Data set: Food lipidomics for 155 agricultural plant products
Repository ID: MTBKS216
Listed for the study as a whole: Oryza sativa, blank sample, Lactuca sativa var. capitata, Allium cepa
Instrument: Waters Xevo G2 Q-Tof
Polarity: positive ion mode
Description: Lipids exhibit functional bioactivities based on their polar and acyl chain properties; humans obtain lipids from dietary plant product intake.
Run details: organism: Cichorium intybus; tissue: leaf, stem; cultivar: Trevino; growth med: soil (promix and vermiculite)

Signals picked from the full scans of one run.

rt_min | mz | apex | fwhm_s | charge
0.93 | 182.1279 | 4.2e2 | 3 | -
0.93 | 199.1699 | 3.3e2 | 2 | -
0.93 | 228.1683 | 1.4e3 | 6 | -
0.93 | 146.9829 | 4.5e2 | 2 | -
0.94 | 324.2321 | 5.8e2 | 2 | -
0.95 | 435.2938 | 8.0e2 | 3 | -
0.95 | 317.1983 | 3.4e2 | 2 | -
0.95 | 304.2940 | 3.2e2 | 2 | -
0.95 | 144.9830 | 1.1e3 | 4 | -
0.95 | 147.9348 | 9.0e2 | 2 | -
0.96 | 155.9753 | 3.5e2 | 1 | -
0.97 | 690.5043 | 3.4e2 | 2 | -
0.97 | 294.2099 | 6.9e2 | 7 | -
0.98 | 197.0002 | 3.5e2 | 3 | -
0.98 | 129.1048 | 3.3e2 | 2 | -
0.99 | 241.2070 | 3.9e2 | 4 | -
0.99 | 435.3018 | 7.9e2 | 2 | -
1.00 | 170.1265 | 3.6e2 | 7 | -
1.00 | 277.1750 | 3.5e2 | 3 | -
1.00 | 294.2030 | 4.8e2 | 2 | -
1.01 | 435.2944 | 8.1e2 | 3 | -
1.01 | 118.0906 | 6.5e2 | 2 | -
1.02 | 454.3280 | 4.1e2 | 2 | -
1.02 | 617.4102 | 3.3e2 | 1 | -
1.02 | 221.1203 | 7.2e2 | 7 | -
1.03 | 147.9293 | 1.1e3 | 3 | -
1.04 | 118.0860 | 4.1e2 | 5 | -
1.04 | 149.9382 | 3.6e2 | 3 | -
1.04 | 199.1649 | 3.6e2 | 2 | -
1.04 | 295.2112 | 3.2e2 | 2 | -
1.04 | 197.0030 | 4.1e2 | 3 | -
1.05 | 511.2606 | 4.0e2 | 2 | -
1.06 | 149.9257 | 5.1e2 | 2 | -
1.07 | 309.2190 | 3.3e2 | 2 | -
1.07 | 511.2520 | 3.6e2 | 3 | -
1.07 | 471.3498 | 3.5e2 | 4 | -
1.07 | 171.1477 | 4.0e2 | 6 | -
1.08 | 146.9806 | 3.9e2 | 9 | -
1.09 | 149.9325 | 7.6e2 | 7 | -
1.10 | 170.1337 | 4.9e2 | 2 | -
1.11 | 600.4190 | 1.2e3 | 5 | -
1.11 | 188.9589 | 8.1e2 | 14 | -
1.12 | 295.2247 | 5.4e2 | 1 | -
1.12 | 197.1197 | 4.1e2 | 1 | -
1.12 | 188.9645 | 3.7e2 | 2 | -
1.14 | 600.4114 | 1.4e3 | 5 | -
1.14 | 327.2316 | 5.2e2 | 4 | -
1.15 | 373.2536 | 5.5e2 | 3 | -
1.15 | 297.2010 | 3.6e2 | 3 | -
1.16 | 144.9826 | 7.5e2 | 6 | -
1.17 | 277.2157 | 1.3e3 | 4 | -
1.18 | 144.9849 | 8.2e2 | 4 | -
1.18 | 601.4168 | 4.9e2 | 4 | -
1.18 | 275.2027 | 3.1e2 | 4 | -
1.20 | 538.2718 | 5.9e2 | 3 | -
1.20 | 391.2654 | 5.7e2 | 2 | -
1.20 | 316.3186 | 7.0e2 | 3 | -
1.20 | 293.2121 | 3.9e2 | 3 | -
1.20 | 118.0821 | 3.6e2 | 3 | -
1.21 | 572.3074 | 8.2e2 | 7 | -
1.22 | 600.4112 | 7.0e2 | 3 | 1
1.22 | 316.3236 | 9.4e2 | 4 | -
1.22 | 278.2174 | 3.4e2 | 2 | -
1.22 | 311.1200 | 5.1e2 | 3 | -
1.23 | 310.1223 | 7.8e2 | 3 | -
1.23 | 275.1963 | 3.6e2 | 2 | -
1.23 | 316.3290 | 4.2e2 | 2 | -
1.23 | 589.3378 | 3.4e2 | 1 | -
1.24 | 161.0648 | 1.3e3 | 5 | -
1.24 | 353.2690 | 1.1e3 | 6 | -
1.24 | 549.3129 | 6.0e2 | 4 | -
1.24 | 526.2782 | 5.9e2 | 2 | -
1.24 | 235.0480 | 5.3e2 | 4 | -
1.24 | 616.1771 | 3.2e2 | 1 | -
1.24 | 678.3899 | 3.1e2 | 2 | -
1.25 | 105.0009 | 1.3e3 | 5 | -
1.25 | 538.2791 | 6.0e2 | 2 | -
1.25 | 170.1310 | 4.9e2 | 3 | -
1.25 | 600.4334 | 3.4e2 | 2 | -
1.25 | 497.3170 | 9.2e2 | 3 | 1
1.25 | 561.3276 | 4.9e2 | 1 | -
1.25 | 515.3212 | 4.6e2 | 3 | -
1.25 | 197.0054 | 4.1e2 | 1 | -
1.25 | 326.1459 | 3.6e2 | 5 | -
1.26 | 105.0041 | 1.0e3 | 2 | -
1.26 | 205.0839 | 6.1e2 | 2 | -
1.26 | 550.3079 | 4.6e2 | 2 | -
1.26 | 556.2770 | 3.4e2 | 1 | -
1.26 | 277.2218 | 7.9e2 | 1 | -
1.26 | 118.0855 | 4.7e2 | 2 | -
1.26 | 265.1429 | 4.6e2 | 3 | -
1.26 | 275.1991 | 6.1e2 | 1 | -
1.26 | 317.2903 | 5.9e2 | 2 | -
1.26 | 526.2607 | 5.0e2 | 4 | -
1.27 | 562.3198 | 5.8e2 | 3 | -
1.27 | 146.9832 | 3.8e2 | 5 | -
1.27 | 600.4198 | 6.4e2 | 3 | -
1.27 | 191.0693 | 4.0e2 | 3 | -
1.27 | 181.1226 | 3.7e2 | 3 | -
1.27 | 562.3402 | 3.4e2 | 2 | -
1.27 | 167.0354 | 3.3e2 | 2 | -
1.28 | 311.1236 | 3.2e2 | 2 | -
1.28 | 555.2839 | 5.8e2 | 3 | -
1.29 | 311.1160 | 6.2e2 | 5 | -
1.29 | 677.3759 | 4.5e2 | 5 | -
1.29 | 601.3483 | 3.2e2 | 2 | -
1.29 | 599.4054 | 1.2e3 | 4 | -
1.29 | 205.0842 | 1.2e3 | 2 | -
1.29 | 209.0812 | 8.4e2 | 6 | -
1.30 | 700.3568 | 9.8e2 | 2 | -
1.30 | 282.1736 | 5.8e2 | 2 | -
1.30 | 190.9628 | 3.6e2 | 3 | -
1.30 | 549.3136 | 9.1e2 | 2 | -
1.30 | 150.0285 | 5.4e2 | 4 | -
1.30 | 543.2837 | 4.7e2 | 2 | -
1.30 | 858.5547 | 3.8e2 | 1 | -
1.30 | 601.3385 | 3.4e2 | 2 | -
1.32 | 526.2769 | 6.3e2 | 2 | -
1.32 | 515.3115 | 4.2e2 | 2 | -
1.32 | 383.2561 | 6.9e2 | 7 | -
1.33 | 118.0879 | 5.3e2 | 3 | -
1.33 | 241.1962 | 4.7e2 | 2 | -
1.33 | 317.2973 | 4.1e2 | 1 | -
1.34 | 599.4105 | 9.3e2 | 3 | -
1.34 | 147.9364 | 5.1e2 | 2 | -
1.34 | 384.2545 | 3.9e2 | 1 | -
1.35 | 149.9324 | 7.9e2 | 12 | -
1.35 | 696.4188 | 5.1e2 | 3 | -
1.35 | 188.9630 | 5.1e2 | 2 | -
1.35 | 316.3294 | 4.7e2 | 3 | -
1.35 | 353.2670 | 1.4e3 | 4 | -
1.35 | 700.3637 | 8.6e2 | 4 | -
1.35 | 515.3218 | 6.9e2 | 3 | -
1.35 | 618.4385 | 3.2e2 | 2 | -
1.36 | 170.1299 | 6.1e2 | 6 | -
1.36 | 282.1699 | 9.0e2 | 3 | -
1.38 | 291.2549 | 3.6e2 | 2 | -
1.39 | 147.9317 | 7.7e2 | 4 | -
1.39 | 600.4193 | 6.9e2 | 5 | -
1.41 | 619.4246 | 5.2e2 | 2 | -
1.42 | 599.4099 | 1.5e3 | 7 | -
1.42 | 316.2814 | 3.4e2 | 1 | -
1.42 | 999.7938 | 3.3e2 | 2 | -
1.42 | 139.0413 | 3.6e2 | 1 | -
1.43 | 149.0264 | 5.6e2 | 3 | -
1.43 | 170.1327 | 5.2e2 | 5 | -
1.43 | 207.1631 | 4.5e2 | 2 | -
1.43 | 149.9300 | 7.8e2 | 2 | -
1.43 | 144.9760 | 4.7e2 | 3 | -
1.44 | 601.4355 | 6.9e2 | 6 | -
1.44 | 579.2743 | 3.2e2 | 7 | -
1.44 | 277.2183 | 4.2e2 | 6 | -
1.44 | 181.1265 | 3.6e2 | 1 | -
1.45 | 644.3579 | 4.0e2 | 3 | -
1.45 | 279.2268 | 3.5e2 | 4 | -
1.45 | 586.3148 | 3.4e2 | 6 | 1
1.45 | 545.2990 | 7.7e2 | 3 | -
1.45 | 147.9327 | 7.7e2 | 23 | -
1.45 | 567.2739 | 3.3e2 | 3 | -
1.46 | 615.3468 | 1.1e3 | 4 | -
1.46 | 1118.6075 | 7.5e2 | 4 | -
1.46 | 311.2563 | 6.6e2 | 5 | -
1.46 | 1106.6097 | 5.6e2 | 6 | -
1.49 | 557.2988 | 1.5e3 | 6 | 1
1.49 | 529.2888 | 8.5e2 | 4 | -
1.49 | 605.3657 | 3.6e2 | 6 | -
1.51 | 318.2992 | 1.4e3 | 5 | -
1.51 | 551.2751 | 1.1e3 | 6 | -
1.51 | 336.2610 | 1.0e3 | 10 | -
1.51 | 616.3630 | 5.7e2 | 7 | -
1.53 | 602.3855 | 5.8e2 | 8 | -
1.53 | 229.1430 | 3.4e2 | 8 | -
1.54 | 560.3927 | 6.8e2 | 8 | -
1.54 | 199.1699 | 6.5e2 | 5 | -
1.54 | 618.4334 | 5.4e2 | 6 | -
1.56 | 555.2811 | 5.2e2 | 6 | -
1.56 | 633.4075 | 4.2e2 | 4 | -
1.56 | 569.2417 | 3.7e2 | 9 | -
1.57 | 516.3196 | 1.2e3 | 9 | -
1.57 | 279.2325 | 5.9e2 | 13 | -
1.58 | 621.2187 | 4.0e2 | 9 | -
1.58 | 1035.6382 | 3.7e2 | 9 | -
1.60 | 574.3922 | 1.4e3 | 7 | -
1.60 | 738.3821 | 6.6e2 | 4 | -
1.60 | 602.3999 | 6.3e2 | 5 | -
1.60 | 586.4128 | 6.0e2 | 3 | -
1.60 | 554.2710 | 4.1e2 | 7 | -
1.60 | 149.0260 | 3.8e2 | 13 | -
1.61 | 337.2800 | 3.4e2 | 5 | -
1.63 | 403.2380 | 4.8e2 | 5 | -
1.63 | 144.9822 | 3.6e2 | 8 | -
1.64 | 170.1294 | 4.4e2 | 15 | -
1.65 | 329.1572 | 3.3e2 | 4 | -
1.68 | 499.2899 | 1.1e3 | 5 | -
1.68 | 646.3762 | 7.3e2 | 6 | -
1.68 | 190.9591 | 6.7e2 | 20 | -
1.68 | 647.3840 | 5.1e2 | 5 | -
1.68 | 589.3503 | 5.0e2 | 6 | -
1.68 | 616.3788 | 3.2e2 | 5 | -
1.69 | 590.3523 | 1.3e3 | 7 | 1
1.69 | 1139.6048 | 8.3e2 | 3 | -
1.69 | 632.3982 | 3.3e2 | 8 | -
1.70 | 597.2662 | 9.5e2 | 4 | -
1.70 | 619.3703 | 6.2e2 | 7 | -
1.70 | 410.2888 | 4.0e2 | 4 | -
1.70 | 221.1535 | 3.4e2 | 5 | -
1.73 | 478.2927 | 1.2e3 | 10 | -
1.73 | 410.2746 | 4.6e2 | 4 | -
1.73 | 302.3027 | 3.6e2 | 3 | -
1.73 | 633.4245 | 3.3e2 | 8 | -
1.74 | 619.4286 | 1.1e3 | 5 | -
1.74 | 149.9316 | 1.0e3 | 5 | -
1.74 | 181.1225 | 5.9e2 | 4 | -
1.74 | 118.0882 | 4.5e2 | 10 | -
1.74 | 675.4408 | 4.3e2 | 2 | -
1.74 | 633.4110 | 3.9e2 | 2 | -
1.75 | 585.4294 | 3.7e2 | 6 | -
1.75 | 471.3458 | 3.3e2 | 2 | -
1.75 | 617.4227 | 3.2e2 | 2 | -
1.76 | 326.3790 | 1.1e3 | 4 | 1
1.76 | 409.2874 | 4.4e2 | 2 | -
1.77 | 599.3960 | 3.6e2 | 7 | -
1.78 | 784.4649 | 6.4e2 | 2 | -
1.78 | 584.4105 | 4.7e2 | 4 | -
1.78 | 602.4077 | 4.3e2 | 3 | -
1.78 | 615.4104 | 3.9e2 | 4 | -
1.78 | 518.3451 | 1.0e3 | 4 | -
1.78 | 149.0235 | 6.5e2 | 3 | -
1.78 | 575.3703 | 3.9e2 | 3 | -
1.78 | 139.0470 | 3.3e2 | 2 | -
1.78 | 170.1288 | 5.9e2 | 3 | -
1.78 | 616.4117 | 5.6e2 | 3 | -
1.78 | 367.2644 | 5.6e2 | 2 | -
1.79 | 534.3645 | 1.1e3 | 4 | -
1.79 | 840.5451 | 5.0e2 | 4 | -
1.79 | 263.2379 | 4.7e2 | 2 | -
1.80 | 518.3365 | 1.3e3 | 4 | -
1.80 | 532.3538 | 8.7e2 | 4 | 1
1.80 | 539.3203 | 6.8e2 | 3 | -
1.80 | 743.4734 | 5.3e2 | 2 | -
1.80 | 499.3226 | 4.9e2 | 4 | -
1.80 | 560.3578 | 3.4e2 | 4 | -
1.81 | 634.4119 | 3.7e2 | 4 | -
1.81 | 305.2520 | 3.6e2 | 3 | -
1.82 | 574.3687 | 8.7e2 | 4 | -
1.82 | 784.4794 | 6.7e2 | 4 | -
1.82 | 620.4174 | 6.5e2 | 2 | 1
1.82 | 748.4364 | 4.6e2 | 1 | -
1.83 | 398.2884 | 6.6e2 | 3 | -
1.83 | 144.9834 | 4.4e2 | 11 | -
1.83 | 604.4079 | 3.3e2 | 4 | -
1.83 | 170.1316 | 5.4e2 | 1 | -
1.83 | 995.5439 | 4.8e2 | 4 | -
1.83 | 744.4847 | 4.1e2 | 2 | -
1.83 | 313.2737 | 3.4e2 | 3 | -
1.83 | 677.3677 | 1.2e3 | 2 | -
1.83 | 147.9291 | 7.4e2 | 2 | -
1.83 | 617.4309 | 4.7e2 | 6 | -
1.83 | 615.3997 | 4.3e2 | 1 | -
1.84 | 752.4041 | 1.4e3 | 3 | -
1.84 | 331.2847 | 1.2e3 | 2 | 1
1.84 | 493.3405 | 4.6e2 | 2 | -
1.84 | 995.5621 | 6.9e2 | 2 | -
1.84 | 757.3626 | 5.8e2 | 3 | -
1.84 | 996.3018 | 5.4e2 | 3 | -
1.84 | 1263.0954 | 3.5e2 | 1 | -
1.85 | 677.3517 | 6.7e2 | 1 | -
1.85 | 678.3708 | 5.9e2 | 3 | -
1.85 | 947.8077 | 4.7e2 | 3 | -
1.85 | 199.1727 | 4.5e2 | 3 | -
1.85 | 468.3937 | 3.1e2 | 1 | -
1.85 | 995.8054 | 1.1e3 | 2 | -
1.85 | 602.4355 | 9.2e2 | 8 | 1
1.85 | 753.4096 | 6.0e2 | 3 | -
1.85 | 1327.7493 | 3.9e2 | 2 | -
1.86 | 947.5498 | 5.0e2 | 3 | -
1.86 | 746.4231 | 5.2e2 | 2 | -
1.86 | 424.3568 | 4.8e2 | 2 | -
1.86 | 455.3449 | 4.7e2 | 2 | -
1.86 | 545.3797 | 3.7e2 | 2 | -
1.86 | 1327.3928 | 3.2e2 | 2 | -
1.86 | 539.3146 | 1.1e3 | 2 | -
1.86 | 673.4120 | 7.1e2 | 1 | -
1.86 | 546.3574 | 7.0e2 | 2 | -
1.86 | 600.4162 | 6.5e2 | 2 | -
1.86 | 603.4214 | 5.1e2 | 3 | -
1.86 | 517.3249 | 3.5e2 | 2 | -
1.86 | 852.4212 | 3.2e2 | 5 | -
1.87 | 741.4521 | 1.5e3 | 3 | -
1.87 | 188.9594 | 7.0e2 | 7 | -
1.87 | 337.2711 | 5.9e2 | 3 | -
1.87 | 947.5810 | 4.0e2 | 3 | -
1.87 | 300.2939 | 3.4e2 | 4 | -
1.87 | 539.3243 | 1.6e3 | 2 | -
1.87 | 619.3987 | 3.6e2 | 2 | -
1.87 | 615.3934 | 3.2e2 | 2 | -
1.88 | 535.3662 | 5.2e2 | 3 | -
1.88 | 149.0240 | 4.8e2 | 7 | -
1.88 | 167.0372 | 4.7e2 | 2 | -
1.88 | 199.1711 | 4.3e2 | 3 | -
1.88 | 424.3684 | 4.2e2 | 2 | -
1.88 | 585.4344 | 3.8e2 | 3 | 1
1.88 | 407.2764 | 9.4e2 | 3 | -
1.88 | 602.3510 | 3.7e2 | 3 | -
1.89 | 745.4142 | 1.2e3 | 3 | -
1.89 | 615.2426 | 5.3e2 | 3 | -
1.89 | 263.2389 | 5.2e2 | 3 | -
1.89 | 171.1461 | 3.6e2 | 5 | -
1.89 | 534.3591 | 1.4e3 | 2 | -
1.89 | 617.4238 | 8.0e2 | 3 | -
1.89 | 633.4105 | 7.1e2 | 2 | -
1.89 | 356.2886 | 5.7e2 | 4 | -
1.89 | 631.3587 | 4.8e2 | 2 | -
1.89 | 583.4250 | 4.5e2 | 2 | -
1.89 | 540.3195 | 4.0e2 | 3 | -
1.89 | 543.3713 | 3.2e2 | 3 | -
1.90 | 170.1271 | 4.9e2 | 3 | -
1.90 | 631.3949 | 4.8e2 | 3 | -
1.90 | 264.2434 | 4.6e2 | 2 | -
1.90 | 344.3138 | 4.2e2 | 3 | -
1.90 | 599.4110 | 3.9e2 | 2 | -
1.90 | 517.3375 | 3.6e2 | 2 | -
1.90 | 660.3902 | 3.4e2 | 2 | -
1.90 | 632.3881 | 6.4e2 | 1 | -
1.90 | 840.5266 | 5.0e2 | 1 | -
1.90 | 471.2664 | 3.8e2 | 3 | -
1.90 | 573.3260 | 5.6e2 | 2 | -
1.90 | 592.3619 | 3.9e2 | 1 | -
1.90 | 567.3087 | 3.5e2 | 3 | -
1.90 | 363.3131 | 3.2e2 | 2 | -
1.91 | 631.3826 | 7.3e2 | 2 | -
1.91 | 344.3187 | 5.1e2 | 2 | -
1.91 | 713.4921 | 3.2e2 | 2 | -
1.91 | 619.4326 | 8.3e2 | 3 | -
1.92 | 600.4231 | 6.4e2 | 5 | -
1.92 | 190.9565 | 5.8e2 | 7 | -
1.92 | 279.1620 | 3.2e2 | 3 | -
1.92 | 690.5059 | 3.2e2 | 2 | -
1.92 | 454.2932 | 1.4e3 | 4 | -
1.92 | 745.4312 | 1.1e3 | 2 | -
1.92 | 118.0866 | 7.5e2 | 2 | -
1.92 | 604.3728 | 5.1e2 | 1 | -
1.92 | 181.1226 | 3.5e2 | 3 | -
1.93 | 774.4722 | 4.8e2 | 2 | -
1.93 | 455.3032 | 4.0e2 | 1 | -
1.94 | 677.4583 | 9.8e2 | 2 | 1
1.94 | 188.9555 | 4.1e2 | 3 | -
1.94 | 742.4761 | 3.9e2 | 2 | -
1.94 | 171.1486 | 3.6e2 | 3 | -
1.94 | 712.4819 | 3.4e2 | 3 | -
1.94 | 600.4121 | 9.7e2 | 13 | -
1.95 | 149.9380 | 5.8e2 | 2 | -
1.95 | 392.2779 | 4.0e2 | 4 | -
1.95 | 188.9606 | 6.8e2 | 15 | -
1.96 | 392.2660 | 3.2e2 | 2 | -
1.96 | 274.1540 | 1.4e3 | 4 | -
1.96 | 147.9322 | 9.4e2 | 8 | -
1.96 | 742.4648 | 5.1e2 | 3 | -
1.96 | 170.1304 | 4.8e2 | 8 | -
1.96 | 181.1201 | 4.2e2 | 3 | -
1.96 | 690.5113 | 3.3e2 | 2 | -
1.97 | 677.4648 | 1.0e3 | 2 | -
1.97 | 274.1597 | 9.7e2 | 4 | -
1.98 | 262.2227 | 9.6e2 | 4 | -
1.98 | 391.2315 | 6.3e2 | 4 | -
1.98 | 1000.5743 | 5.4e2 | 3 | -
2.00 | 994.3134 | 1.5e3 | 4 | 2
2.00 | 376.2497 | 5.8e2 | 3 | -
2.01 | 994.3263 | 1.0e3 | 4 | -
2.01 | 992.2922 | 9.9e2 | 4 | -
2.01 | 1325.7553 | 5.8e2 | 3 | 3
2.01 | 371.2970 | 4.0e2 | 5 | -
2.01 | 702.4617 | 1.3e3 | 4 | 1
2.01 | 585.4162 | 3.1e2 | 6 | -
2.02 | 199.1724 | 4.2e2 | 3 | -
2.03 | 994.2878 | 5.8e2 | 5 | -
2.03 | 992.5772 | 3.8e2 | 2 | -
2.04 | 583.4133 | 1.5e3 | 3 | -
2.04 | 692.4400 | 5.7e2 | 3 | 1
2.05 | 602.4156 | 1.5e3 | 3 | -
2.05 | 691.4022 | 8.2e2 | 4 | -
2.05 | 698.4320 | 6.0e2 | 2 | -
2.05 | 687.4571 | 4.3e2 | 6 | -
2.06 | 660.4172 | 8.7e2 | 3 | 1
2.06 | 583.3976 | 6.4e2 | 4 | -
2.06 | 584.4095 | 5.7e2 | 8 | -
2.06 | 170.1328 | 4.9e2 | 8 | -
2.06 | 181.1274 | 3.6e2 | 1 | -
2.06 | 974.8286 | 3.2e2 | 4 | -
2.07 | 686.4424 | 1.4e3 | 7 | 1
2.07 | 599.4041 | 9.1e2 | 4 | -
2.07 | 611.2111 | 6.9e2 | 3 | -
2.07 | 767.4316 | 3.8e2 | 2 | -
2.07 | 671.2650 | 3.4e2 | 2 | -
2.08 | 812.5022 | 1.1e3 | 6 | 1
2.08 | 319.3001 | 4.0e2 | 2 | -
2.08 | 958.0642 | 3.4e2 | 4 | -
2.08 | 895.5175 | 3.3e2 | 2 | -
2.08 | 742.4794 | 3.2e2 | 3 | -
2.08 | 894.4577 | 7.9e2 | 5 | -
